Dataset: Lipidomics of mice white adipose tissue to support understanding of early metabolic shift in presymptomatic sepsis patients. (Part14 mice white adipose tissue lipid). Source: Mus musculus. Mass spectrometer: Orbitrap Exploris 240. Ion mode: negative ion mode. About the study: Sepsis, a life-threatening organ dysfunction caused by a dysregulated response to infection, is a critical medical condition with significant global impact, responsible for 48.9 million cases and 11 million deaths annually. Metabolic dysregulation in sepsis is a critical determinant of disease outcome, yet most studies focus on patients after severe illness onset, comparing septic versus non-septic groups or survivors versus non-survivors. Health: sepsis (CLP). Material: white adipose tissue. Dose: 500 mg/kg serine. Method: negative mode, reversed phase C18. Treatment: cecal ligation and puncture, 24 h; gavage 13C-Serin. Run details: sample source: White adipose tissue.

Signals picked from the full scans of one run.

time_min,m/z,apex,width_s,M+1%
8.96,1468.012,2.1e5,8,-
8.97,713.409,2.6e5,8,37
8.97,926.475,1.5e5,10,-
8.97,723.433,1.4e5,8,35
8.98,624.520,8.7e5,8,49
8.98,578.515,1.9e5,8,34
8.99,788.581,6.1e5,14,-
9.00,1029.160,1.5e5,10,49
9.02,907.207,4.7e5,8,86
9.02,239.903,2.0e5,76,-
9.02,1008.550,1.9e5,9,-
9.04,727.107,7.2e5,8,66
9.04,1025.160,4.5e5,10,98
9.04,946.578,3.6e5,8,54
9.04,789.584,3.0e5,13,-
9.04,1028.160,2.6e5,10,-
9.05,741.330,1.4e5,8,-
9.06,239.949,7.6e5,19,-
9.06,225.897,6.8e5,19,-
9.06,654.267,2.7e5,12,35
9.06,231.932,2.6e5,28,-
9.06,664.296,2.4e5,10,40
9.06,227.894,2.2e5,27,-
9.06,352.853,1.6e5,3,-
9.06,786.566,1.5e5,12,-
9.07,1027.160,3.9e5,11,-
9.08,752.522,6.3e5,9,58
9.09,790.539,6.0e5,10,57
9.09,816.515,3.5e5,14,54
9.09,207.976,2.5e5,137,-
9.09,878.486,2.2e5,14,54
9.09,742.329,2.0e5,9,-
9.10,760.528,8.1e5,12,54
9.10,976.505,3.5e5,11,49
9.10,731.432,2.1e5,8,44
9.10,687.496,1.7e5,22,-
9.10,836.519,1.6e5,11,-
9.10,1482.090,1.4e5,7,73
9.11,953.122,2.9e5,11,88
9.11,983.538,1.5e5,9,-
9.12,830.522,2.2e5,10,45
9.12,969.486,1.7e5,11,51
9.14,908.517,6.9e5,11,50
9.14,766.539,4.3e5,12,56
9.14,914.534,2.9e5,10,48
9.14,728.523,1.7e5,10,-
9.14,770.530,1.6e5,10,-
9.14,1044.492,1.5e5,10,-
9.15,1038.477,1.7e5,11,40
9.16,904.607,1.5e5,9,-
9.17,271.921,1.7e5,22,-
9.18,215.868,6.1e5,62,-
9.18,217.866,4.2e5,65,-
9.18,229.921,3.8e5,62,-
9.18,241.946,2.2e5,22,-
9.21,881.606,2.4e5,20,33
9.23,814.595,2.6e5,12,50
9.25,863.568,3.3e5,9,54
9.27,730.299,5.6e5,6,47
9.28,582.510,2.3e5,9,40
9.28,734.294,2.0e5,6,41
9.29,740.328,5.3e5,7,47
9.29,774.565,3.5e5,7,43
9.29,659.470,2.5e5,7,32
9.29,816.575,2.4e5,9,55
9.29,727.458,1.6e5,7,43
9.31,1003.523,3.2e5,8,-
9.32,1064.491,3.1e5,8,-
9.32,700.519,2.8e5,14,-
9.32,750.356,2.6e5,7,43
9.32,1063.489,2.5e5,7,-
9.32,1070.507,2.0e5,7,54
9.32,1018.493,1.6e5,6,64
9.32,1125.460,1.4e5,6,51
9.33,731.432,7.3e5,7,54
9.33,956.523,1.5e5,10,59
9.33,760.386,1.4e5,7,46
9.34,935.536,9.1e5,19,38
9.34,612.520,1.9e5,9,-
9.36,950.507,2.5e5,19,-
9.36,919.558,2.0e5,17,-
9.37,888.536,4.3e5,19,59
9.37,1009.554,3.8e5,19,-
9.37,952.509,1.8e5,19,55
9.38,996.506,2.7e5,18,-
9.38,1458.088,2.1e5,9,96
9.39,744.554,3.1e5,10,-
9.39,877.215,1.9e5,10,68
9.40,804.421,1.4e5,12,-
9.41,740.523,4.2e5,11,61
9.41,1088.128,4.0e5,11,-
9.41,804.448,2.6e5,14,-
9.41,203.074,1.5e5,14,-
9.43,796.547,4.7e5,18,-
9.44,203.087,3.8e5,13,-
9.44,1089.126,2.4e5,9,-
9.44,201.147,2.2e5,12,-
9.45,1085.127,5.8e5,10,100
9.46,493.242,4.2e5,139,-
9.46,745.557,1.7e5,9,-
